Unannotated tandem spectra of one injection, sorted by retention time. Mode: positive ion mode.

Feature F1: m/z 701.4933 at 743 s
684.4154	20%
683.3774	100%
681.4034	9%
666.4492	30%
665.3807	75%
658.3600	32%
657.4699	52%
655.5060	15%
641.3109	9%
640.5016	11%
639.5994	16%
591.3851	33%
574.3684	10%
518.2977	10%
475.2051	11%
458.2463	10%
457.3600	23%
431.2866	9%

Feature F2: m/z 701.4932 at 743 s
684.4161	16%
683.4294	100%
666.3580	19%
665.4385	57%
659.3939	10%
658.4970	12%
657.5094	50%
656.4888	14%
655.4094	10%
639.5321	14%
591.3523	22%
574.3071	15%
541.3872	9%
532.4334	9%
518.3370	9%
475.1750	10%
474.2636	9%
457.3487	19%

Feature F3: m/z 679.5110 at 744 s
644.3626	27%
643.3654	76%
569.4257	11%
563.2670	17%
562.3383	52%
453.2679	43%
452.3324	100%
437.2551	12%
436.2447	68%
435.2747	60%
417.2216	12%
337.1776	31%
336.1241	53%
327.2390	11%
326.2789	48%
226.1528	22%
210.1357	25%
209.1609	37%

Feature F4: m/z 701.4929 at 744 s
701.4871	100%
684.4771	7%
683.4119	45%
666.5216	13%
665.4515	31%
658.4998	11%
657.3965	27%
640.4135	4%
639.4690	3%
617.4482	5%
592.4484	4%
591.4169	12%
574.4434	7%
475.2557	5%
474.3151	4%
458.3175	4%
457.2466	7%
431.3156	3%

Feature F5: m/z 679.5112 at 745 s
644.4087	37%
643.4558	91%
569.3967	13%
563.3602	16%
562.3427	65%
561.3987	10%
453.2341	46%
452.3303	100%
437.2444	15%
436.2205	58%
435.2714	66%
337.1471	27%
336.1752	64%
326.1958	43%
309.1253	13%
226.1995	17%
210.1257	27%
209.0895	38%

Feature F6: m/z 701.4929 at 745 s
684.4056	16%
683.4147	100%
666.4359	22%
665.4308	55%
659.4366	10%
658.5032	19%
657.3796	55%
655.4023	13%
639.4207	13%
617.3397	8%
592.4724	10%
591.3642	30%
574.4641	22%
532.3041	9%
475.2485	12%
474.2462	13%
457.3130	23%
431.1950	8%

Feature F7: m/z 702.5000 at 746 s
684.3549	20%
683.4344	100%
666.4697	7%
665.3696	20%
658.4343	9%
657.4301	22%
656.4154	4%
655.3990	3%
641.4258	3%
639.4520	7%
617.3649	3%
592.3610	5%
591.3923	11%
574.4946	6%
501.2773	4%
475.3196	5%
457.1936	7%
419.2437	3%

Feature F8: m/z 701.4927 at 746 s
684.3904	25%
683.3682	100%
666.4020	23%
665.5021	62%
659.3411	11%
658.4725	15%
657.4847	56%
656.6315	8%
639.4752	13%
617.4398	9%
592.5515	12%
591.3320	29%
574.3541	12%
573.4291	9%
518.3641	9%
475.2631	12%
474.2879	8%
457.3119	19%

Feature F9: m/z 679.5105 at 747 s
644.4385	29%
643.3427	74%
569.4299	12%
563.3329	20%
562.2805	54%
561.4030	12%
453.3889	32%
452.3324	100%
437.2810	10%
436.3043	54%
435.2885	68%
337.1645	26%
336.1438	54%
326.2367	41%
309.2569	12%
226.1562	20%
210.1261	22%
209.1106	35%

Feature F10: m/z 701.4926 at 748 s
684.3924	14%
683.4229	100%
666.3809	25%
665.4479	55%
658.5486	19%
657.4210	49%
656.4372	12%
655.3976	10%
640.3792	8%
639.4365	16%
592.4604	11%
591.3986	28%
574.3856	22%
573.4042	11%
501.3380	7%
475.3196	16%
474.3074	11%
457.2923	25%

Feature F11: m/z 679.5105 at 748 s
644.3764	26%
643.3519	87%
569.4498	17%
563.4285	18%
562.2601	56%
561.3793	13%
552.4058	13%
453.3057	44%
452.3277	100%
436.3146	65%
435.2372	82%
337.2019	32%
336.1667	69%
326.2495	46%
309.1870	17%
226.1412	18%
210.1040	29%
209.1332	34%

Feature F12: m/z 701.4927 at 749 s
684.2216	16%
683.4063	100%
667.5213	8%
666.4838	21%
665.4570	60%
659.4332	8%
658.4048	21%
657.4449	50%
656.2743	7%
655.3373	14%
640.4148	8%
639.4090	9%
591.3290	16%
574.3312	16%
541.2516	9%
475.2879	12%
458.1739	10%
457.3289	25%

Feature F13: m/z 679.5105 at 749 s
644.4246	32%
643.4229	92%
569.4209	14%
563.3669	15%
562.2861	66%
552.4160	12%
453.2761	48%
452.3258	100%
437.2525	14%
436.2751	52%
435.3095	62%
337.2361	29%
336.2209	65%
326.2026	43%
309.2112	12%
226.1532	21%
210.0676	28%
209.1888	42%

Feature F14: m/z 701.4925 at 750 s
684.3915	20%
683.3722	100%
666.4193	16%
665.4624	50%
659.3983	7%
658.4609	17%
657.4489	66%
655.4085	10%
640.3312	12%
639.4146	9%
617.3622	12%
591.4088	27%
574.2969	15%
558.2441	7%
518.4927	8%
475.2819	13%
474.3973	7%
457.3210	21%

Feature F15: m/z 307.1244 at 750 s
278.0247	18%
277.0596	100%
275.0697	10%
266.9114	2%
265.8974	5%
264.9372	5%
264.0177	3%
263.0585	23%
262.0773	19%
260.9031	3%
201.0428	2%
197.0346	8%
186.0126	10%
184.9685	77%
183.9950	6%
182.9958	35%
152.0341	3%

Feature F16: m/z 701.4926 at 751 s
684.4515	16%
683.4517	100%
666.4653	24%
665.3974	55%
659.4684	9%
658.4666	21%
657.4389	53%
656.3423	11%
655.4229	8%
640.3879	9%
639.4051	11%
592.3961	13%
591.3849	26%
574.4885	13%
573.4436	9%
475.3647	11%
474.4322	8%
457.3494	19%

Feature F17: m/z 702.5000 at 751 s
684.4364	20%
683.3731	100%
666.3798	11%
665.3506	23%
659.4795	4%
658.5505	10%
657.4337	28%
656.5764	4%
655.6538	6%
639.4665	7%
592.3115	5%
591.4039	12%
574.4001	8%
541.3175	4%
518.3118	4%
475.3460	4%
474.2807	5%
457.2190	7%

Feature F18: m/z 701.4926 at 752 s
684.5190	16%
683.3636	100%
666.3762	20%
665.4818	76%
659.3016	10%
658.4623	14%
657.4279	60%
656.4962	9%
655.4813	11%
641.4839	8%
639.3981	10%
601.3767	7%
591.4272	33%
574.3016	19%
532.3616	12%
475.3837	10%
474.3105	12%
457.3047	18%

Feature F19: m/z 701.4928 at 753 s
684.4138	18%
683.4603	100%
666.4420	18%
665.4114	53%
659.4181	10%
658.4454	22%
657.4872	41%
656.3846	9%
655.4932	10%
648.2454	8%
640.4309	12%
639.6553	11%
591.3326	29%
574.3317	20%
475.3203	10%
474.3592	8%
458.2362	8%
457.3498	18%

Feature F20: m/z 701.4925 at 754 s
684.3597	17%
683.4003	100%
666.4624	20%
665.5051	57%
658.4650	17%
657.4716	62%
656.4456	18%
648.2128	10%
639.6678	14%
592.5886	8%
591.3566	29%
575.4156	10%
574.3521	18%
573.3958	10%
558.3926	9%
475.2649	11%
474.3032	10%
457.3375	23%

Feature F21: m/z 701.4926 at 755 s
684.5085	17%
683.4038	100%
666.4145	24%
665.3985	69%
658.4595	25%
657.4062	71%
656.4594	10%
655.2892	14%
648.2975	9%
639.4958	22%
617.3208	12%
592.3992	12%
591.4206	30%
574.3835	20%
573.3588	9%
541.3913	10%
475.2689	15%
457.2868	26%

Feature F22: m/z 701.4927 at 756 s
684.4935	18%
683.5054	100%
666.4384	26%
665.4069	53%
659.4699	10%
658.4564	16%
657.4594	48%
656.3497	10%
655.4862	14%
641.4067	9%
640.4640	9%
639.5143	12%
592.3715	8%
591.4449	23%
574.3936	15%
573.4820	8%
518.2029	12%
457.3163	16%

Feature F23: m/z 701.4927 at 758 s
684.3867	15%
683.4092	100%
666.4777	24%
665.3359	49%
659.3972	9%
658.4438	20%
657.4459	55%
656.3340	8%
655.5823	7%
654.9094	13%
640.4089	8%
639.4219	17%
591.5541	25%
574.3336	10%
518.3561	7%
475.3877	8%
474.3322	12%
457.3556	13%

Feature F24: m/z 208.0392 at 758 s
178.8247	18%
177.9885	23%
174.0627	15%
171.1167	19%
166.9278	100%
165.9465	63%
165.1637	9%
160.9876	75%
156.0845	14%
151.0895	15%
148.1301	11%
147.1486	76%
145.0576	19%
143.1479	8%
133.1317	10%
131.0628	9%
127.1200	32%
120.9578	8%

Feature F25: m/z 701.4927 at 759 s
684.4374	16%
683.3701	100%
666.4246	28%
665.3589	41%
659.3992	11%
658.4203	19%
657.4232	58%
655.4658	21%
641.3508	13%
640.3529	10%
639.4603	17%
617.5131	9%
591.4625	23%
574.5059	12%
518.2608	9%
458.4216	9%
457.1989	14%
431.2661	9%

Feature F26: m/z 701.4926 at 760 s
684.3612	23%
683.4249	100%
666.4268	14%
665.5412	58%
659.4718	11%
658.4069	26%
657.4019	42%
656.4013	11%
655.2884	10%
639.2377	10%
617.3083	10%
591.4096	18%
574.5595	14%
475.3712	11%
474.3239	9%
458.2054	11%
457.2704	14%
431.0786	8%

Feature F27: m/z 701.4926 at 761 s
684.5155	9%
683.4749	100%
666.4501	28%
665.3777	80%
658.5170	20%
657.4182	61%
656.5014	14%
655.0779	14%
639.4099	15%
617.3440	9%
602.5046	9%
591.4708	25%
574.4482	8%
541.3683	11%
532.3385	9%
475.4477	12%
474.2068	9%
457.1818	20%

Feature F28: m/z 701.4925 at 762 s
684.5585	15%
683.3947	100%
666.2840	28%
665.4319	59%
658.3304	11%
657.4117	56%
656.3818	9%
655.0142	13%
641.4572	11%
640.2279	8%
639.3308	10%
600.4653	8%
591.4045	40%
574.4992	16%
573.4800	10%
457.2407	15%
434.3341	9%
431.3414	10%

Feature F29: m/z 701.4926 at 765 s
684.3624	10%
683.4437	100%
669.1514	13%
666.4802	21%
665.3891	53%
659.4334	8%
658.3986	15%
657.3981	34%
656.3734	10%
655.5264	17%
640.3954	13%
639.4250	13%
591.3611	28%
574.4290	13%
558.3797	8%
541.3174	11%
476.3934	8%
457.3501	21%

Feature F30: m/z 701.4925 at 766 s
684.5202	17%
683.5954	100%
683.0589	11%
670.1571	25%
669.1368	77%
666.4506	21%
665.4258	77%
658.4868	23%
657.3779	54%
656.4150	18%
654.8622	17%
639.3217	14%
592.5193	12%
591.4536	32%
541.3621	11%
518.2627	13%
476.1385	12%
457.3704	17%

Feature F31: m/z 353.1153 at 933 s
325.0735	3%
323.2027	3%
320.8518	4%
318.9842	3%
318.1743	4%
317.0765	5%
312.9359	17%
311.9606	100%
310.9435	41%
310.1320	10%
309.0579	8%
306.9639	6%
306.1248	5%
304.9907	3%
289.0167	5%
271.1087	4%
255.2489	5%
217.1199	4%

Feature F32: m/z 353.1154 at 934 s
324.9637	3%
317.1194	4%
312.9530	7%
311.9683	100%
310.8660	35%
309.9155	6%
309.0368	6%
308.1404	2%
307.0775	15%
305.0514	3%
299.3586	2%
294.8676	4%
290.8705	3%
270.7180	3%
255.2984	2%
247.1389	2%
230.1613	2%
226.2489	2%

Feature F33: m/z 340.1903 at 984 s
299.0000	15%
297.9621	18%
297.1574	3%
293.8752	7%
293.0076	16%
281.2379	5%
247.1184	3%
246.1277	100%
228.2476	3%
206.0887	21%
204.1383	3%
187.1064	10%
135.0694	70%
112.0642	91%
107.0455	7%

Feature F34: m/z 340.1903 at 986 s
298.8125	11%
298.0020	11%
294.0034	2%
293.0105	11%
281.0890	6%
246.1223	100%
206.0975	24%
204.0826	3%
187.1523	7%
136.0724	2%
135.0920	90%
112.0644	99%
107.1010	8%

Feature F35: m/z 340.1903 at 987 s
298.9501	4%
298.0565	11%
293.0217	5%
281.1136	5%
247.0853	4%
246.0914	100%
206.0905	23%
187.0432	7%
147.0879	3%
135.0365	78%
112.0586	89%
107.0787	8%

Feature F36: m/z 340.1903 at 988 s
298.9190	4%
297.8988	6%
292.9927	2%
281.0309	6%
246.0548	100%
228.1458	2%
206.0514	26%
204.1460	2%
187.0949	6%
135.0628	77%
112.0239	87%
107.0928	9%

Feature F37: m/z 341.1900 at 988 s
298.0789	6%
281.1955	4%
247.1556	15%
246.1185	94%
207.0416	2%
206.0996	21%
187.1246	8%
147.0286	2%
136.0869	8%
135.0950	75%
113.0245	7%
112.0590	100%
107.0822	6%

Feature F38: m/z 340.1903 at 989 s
298.9145	2%
298.1484	6%
281.1153	3%
246.1406	100%
206.0592	28%
204.1014	4%
187.1310	9%
147.0145	3%
135.0506	80%
112.0629	94%
107.0643	5%

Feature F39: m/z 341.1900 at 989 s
299.7962	3%
281.0675	4%
247.1148	14%
246.0425	81%
207.0717	4%
206.0924	20%
204.2439	4%
187.0721	7%
147.0012	3%
136.0405	4%
135.0690	70%
113.0371	5%
112.0168	100%
107.0808	7%

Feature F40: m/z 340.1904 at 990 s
299.0388	3%
298.1275	11%
281.1411	3%
246.1072	100%
206.0379	20%
204.0767	2%
187.0401	9%
147.0915	4%
135.0172	84%
112.0376	85%
107.0832	6%

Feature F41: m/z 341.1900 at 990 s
298.0845	3%
281.0720	5%
246.9997	14%
246.0775	79%
228.1109	2%
207.0563	3%
206.0112	22%
187.0800	7%
147.0009	2%
136.0193	5%
135.0066	76%
112.9901	6%
112.0500	100%
107.0678	6%

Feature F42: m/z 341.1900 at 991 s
299.7359	2%
298.2108	4%
281.1103	3%
247.1456	13%
246.1330	91%
207.0191	2%
206.0657	27%
187.0352	10%
136.0409	8%
135.0344	72%
113.0749	5%
112.0443	100%
107.0442	8%

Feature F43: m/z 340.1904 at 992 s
298.7052	2%
297.9826	9%
293.0328	2%
281.0417	5%
247.1119	3%
246.0741	100%
228.1356	2%
206.0651	23%
204.0844	2%
187.1302	7%
135.0608	76%
112.0380	98%
107.0757	6%

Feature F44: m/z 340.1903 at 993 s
298.8801	11%
298.0605	11%
292.8864	7%
281.1566	4%
247.1471	2%
246.0897	93%
228.1055	3%
206.0731	25%
204.0377	3%
187.0326	9%
147.1039	2%
136.0853	2%
135.0891	73%
112.0741	100%
107.0162	7%

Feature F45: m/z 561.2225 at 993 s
526.0995	20%
525.1459	43%
515.1863	48%
497.1587	37%
488.1757	22%
487.1430	66%
470.0899	27%
469.1956	96%
452.1366	29%
451.0836	83%
449.0997	31%
441.2003	25%
317.0882	100%
299.1493	98%
271.1527	28%
227.0500	26%
199.1019	56%
165.0670	21%

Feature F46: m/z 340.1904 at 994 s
298.8509	13%
298.0062	14%
294.0347	4%
293.0102	13%
281.1156	4%
247.1076	2%
246.0943	99%
228.0315	3%
206.0237	29%
204.2529	3%
187.1083	12%
147.0478	3%
136.0754	2%
135.0872	80%
112.0308	100%
107.0654	8%

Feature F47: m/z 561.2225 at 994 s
525.0755	56%
515.1290	40%
497.1208	21%
488.0459	20%
487.1243	64%
470.0971	26%
469.0308	98%
452.0625	22%
451.1440	81%
449.1439	30%
441.0902	21%
317.1010	100%
299.0499	93%
271.0789	26%
243.0463	22%
227.0487	28%
199.0536	49%
165.0659	22%

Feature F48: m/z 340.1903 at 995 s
312.9921	2%
298.9237	18%
297.9777	12%
295.0481	3%
294.0049	6%
292.9880	38%
281.0837	4%
246.1110	80%
206.0421	19%
204.2047	3%
187.1249	6%
146.9308	3%
135.0678	62%
112.0479	100%
107.0443	7%

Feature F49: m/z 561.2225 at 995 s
525.1100	65%
515.1238	44%
497.1516	37%
488.1344	22%
487.0635	84%
470.2357	38%
469.0777	93%
452.2323	25%
451.1816	96%
449.1890	36%
441.1444	20%
317.0854	88%
299.0690	100%
271.0416	22%
257.1012	28%
227.0641	27%
199.0708	42%
165.0529	26%

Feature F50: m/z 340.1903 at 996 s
311.0517	4%
298.9442	29%
297.8257	16%
296.9104	3%
295.0849	6%
293.9963	15%
292.9340	100%
281.1187	5%
276.8242	3%
246.1263	80%
210.2156	4%
207.1619	2%
206.0589	22%
204.2007	3%
187.1643	6%
135.0436	53%
112.0077	98%
107.1188	6%

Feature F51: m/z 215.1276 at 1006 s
179.0085	16%
172.9193	6%
151.0917	3%
146.9161	12%
133.0799	3%
129.0146	93%
111.0873	100%
101.0620	16%
83.0857	6%

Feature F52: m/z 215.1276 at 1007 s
178.9835	16%
172.8564	7%
151.1018	3%
146.9584	14%
133.1088	2%
129.0149	95%
111.0991	100%
101.0485	18%
83.0896	6%

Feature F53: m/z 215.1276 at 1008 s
179.0662	17%
172.9193	8%
151.0883	5%
146.9517	16%
133.1308	2%
129.0241	96%
111.0391	100%
101.0887	16%
83.0875	6%

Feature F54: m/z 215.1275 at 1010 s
179.0887	18%
174.0660	2%
172.8802	9%
151.0361	3%
146.9550	15%
133.0953	2%
128.9954	95%
111.0654	100%
101.0417	16%
83.0948	6%

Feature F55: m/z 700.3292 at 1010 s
539.2909	3%
538.0950	100%
520.0941	13%
278.2529	9%
261.1411	2%
260.2722	18%
243.2547	3%

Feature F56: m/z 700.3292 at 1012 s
538.0670	100%
520.1225	14%
296.1299	2%
278.2163	8%
261.0254	2%
260.1628	16%

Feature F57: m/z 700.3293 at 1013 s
539.1146	3%
538.1205	100%
520.1838	13%
278.2388	9%
261.0115	2%
260.1786	16%
243.2486	2%

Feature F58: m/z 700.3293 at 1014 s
664.2337	2%
539.1313	4%
538.0602	100%
537.4955	3%
520.0887	13%
278.2666	10%
261.1676	4%
260.2087	18%
243.2520	2%

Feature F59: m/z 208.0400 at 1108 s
175.8832	2%
175.0052	3%
166.9166	86%
165.9905	100%
165.1360	6%
162.9924	6%
162.1632	3%
160.9991	37%
157.0623	6%
151.8741	3%
151.0138	3%
150.1673	3%
149.0899	17%
147.0603	7%
127.1471	14%

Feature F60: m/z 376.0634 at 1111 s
348.0824	10%
345.8568	10%
339.1576	10%
334.8515	100%
334.0803	62%
332.9726	13%
331.3448	17%
328.9581	31%
319.1331	12%
295.0553	35%
293.0932	13%
291.1035	13%
290.1133	30%
249.0806	31%
230.8214	64%
161.0928	12%
157.0251	58%
126.9796	13%

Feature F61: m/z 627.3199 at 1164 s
565.0656	80%
547.2468	3%
350.7423	8%
333.0789	100%
277.0490	11%
271.1578	5%
259.0488	3%
255.0571	2%
220.9771	5%
203.0029	3%

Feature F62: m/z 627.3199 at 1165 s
565.0059	73%
547.1182	3%
350.8248	6%
350.2369	2%
333.0414	100%
277.0306	11%
271.1122	4%
259.0143	3%
255.0233	2%
221.0260	5%
202.9087	3%

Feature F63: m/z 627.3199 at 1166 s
565.1160	77%
547.1459	2%
350.9106	5%
350.3004	2%
333.0361	100%
277.0411	12%
271.0999	5%
259.0420	3%
255.0793	2%
220.9675	5%
203.0284	3%

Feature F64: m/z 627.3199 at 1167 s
565.0350	75%
547.2177	3%
350.7088	8%
333.0237	100%
277.0460	11%
271.1531	5%
258.9904	3%
255.0659	3%
220.9686	5%
202.9867	4%

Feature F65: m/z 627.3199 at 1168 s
565.1274	78%
547.1943	3%
350.7749	7%
333.0385	100%
277.0154	11%
271.1084	5%
259.0460	3%
255.0170	3%
221.0437	4%
202.9637	3%

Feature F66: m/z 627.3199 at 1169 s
565.1165	77%
547.1046	4%
350.7437	8%
333.0678	100%
277.0511	13%
271.0579	5%
259.0472	3%
255.1091	2%
221.0198	5%
203.0309	4%

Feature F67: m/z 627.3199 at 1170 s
565.1228	83%
547.0902	3%
350.9345	4%
350.2943	3%
333.0311	100%
277.0510	11%
271.0406	6%
259.0804	3%
255.0734	2%
221.0012	4%
203.0423	5%

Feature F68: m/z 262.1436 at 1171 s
246.0872	4%
233.0166	5%
232.0900	16%
220.9937	8%
219.9843	11%
219.0709	9%
216.2451	2%
207.0516	18%
206.0202	100%
205.0918	2%
203.0801	16%
202.0381	27%
188.2040	3%
186.0217	3%
160.1853	4%
147.0660	3%
145.9934	16%

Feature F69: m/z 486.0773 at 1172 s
462.5148	6%
453.8599	7%
449.1216	4%
444.8141	100%
443.9838	21%
441.0342	6%
440.1644	6%
439.0755	21%
416.7895	4%
413.1709	5%
398.8714	40%
373.8618	6%
364.8826	7%
364.1341	4%
350.9363	4%
314.9768	4%
305.1759	4%
223.1169	4%

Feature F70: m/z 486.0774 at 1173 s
454.3458	4%
452.1245	3%
448.4084	3%
444.7419	100%
443.9134	7%
440.7986	9%
439.7371	10%
438.8338	9%
429.0410	4%
405.0640	3%
398.8719	33%
390.8296	4%
379.0809	3%
364.9380	14%
356.9236	4%
351.0482	3%
309.1463	6%
223.1078	4%

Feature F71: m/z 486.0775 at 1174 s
451.2136	3%
444.7789	100%
444.0603	3%
441.0089	2%
439.9429	3%
438.9566	10%
423.0467	2%
418.4772	3%
403.8603	10%
398.9904	37%
364.8728	11%

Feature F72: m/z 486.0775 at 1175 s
451.0495	2%
445.3813	4%
444.6910	100%
443.0364	2%
440.0813	4%
438.9794	5%
427.0647	5%
413.0462	2%
405.1837	4%
403.6907	5%
398.9029	30%
364.8203	11%

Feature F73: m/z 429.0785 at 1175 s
397.0138	11%
393.0007	12%
391.4409	9%
387.9594	62%
387.2153	87%
386.6817	19%
383.9678	11%
382.9802	42%
375.9523	13%
375.1744	21%
365.2307	11%
355.0450	14%
354.1013	11%
339.9601	15%
338.9690	100%
337.9455	12%
283.0244	15%
269.9886	21%

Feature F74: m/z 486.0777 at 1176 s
449.2325	2%
444.6810	100%
440.0646	3%
439.2229	4%
412.8056	2%
403.7706	4%
398.8744	31%
364.9529	13%

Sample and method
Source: Thalassiosira pseudonana
MS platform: Thermo Scientific LTQ FT Ultra
Preparation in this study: Extracts reconstituted in 90:10 water:acetonitrile; reverse-phase Synergi Fusion-RP column; LTQ FT Ultra, ESI positive, m/z 100-1000.
Method: reverse phase LC, LTQ FT Ultra, ESI positive
Extract: 90:10 water:acetonitrile
Title: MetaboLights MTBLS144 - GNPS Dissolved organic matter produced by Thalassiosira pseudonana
